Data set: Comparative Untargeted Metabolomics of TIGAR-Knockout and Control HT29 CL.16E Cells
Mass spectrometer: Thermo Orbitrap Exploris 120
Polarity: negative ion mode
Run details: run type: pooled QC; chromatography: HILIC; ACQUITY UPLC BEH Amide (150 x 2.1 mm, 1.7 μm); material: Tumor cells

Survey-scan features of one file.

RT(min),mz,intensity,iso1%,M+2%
3.53,495.273,1.4e5,-,-
3.53,553.305,1.1e5,-,-
3.54,813.426,2.2e5,48,45
3.54,763.470,1.4e5,-,-
3.55,737.454,4.9e5,39,11
3.55,787.411,3.1e5,40,54
3.55,466.330,2.5e5,25,-
3.55,433.236,1.1e5,-,-
3.55,435.251,3.4e5,25,-
3.56,726.412,5.9e5,35,37
3.56,407.220,4.3e5,21,-
3.56,687.336,3.9e5,38,-
3.56,489.075,3.4e5,-,-
3.56,409.236,2.5e5,24,-
3.56,737.417,1.5e5,39,-
3.56,765.448,1.3e5,72,-
3.56,451.256,1.3e5,-,-
3.56,550.315,1.2e5,-,-
3.57,400.197,6.1e5,40,-
3.57,643.289,5.6e5,35,-
3.57,446.080,5.2e5,-,-
3.57,557.309,5.1e5,32,-
3.57,502.270,5.0e5,30,37
3.57,595.289,4.9e5,36,-
3.57,486.075,4.5e5,-,-
3.57,645.305,3.9e5,35,-
3.57,458.203,3.3e5,-,-
3.57,520.268,3.1e5,28,-
3.57,698.380,3.0e5,41,-
3.57,484.107,2.9e5,-,-
3.57,623.319,2.6e5,39,-
3.57,585.305,2.3e5,-,-
3.57,487.108,2.2e5,-,-
3.57,583.290,2.2e5,-,-
3.57,672.365,2.1e5,-,-
3.57,860.263,2.1e5,-,-
3.57,568.268,2.0e5,-,-
3.57,504.086,2.0e5,-,-
3.57,625.335,1.9e5,41,-
3.57,650.440,1.9e5,-,-
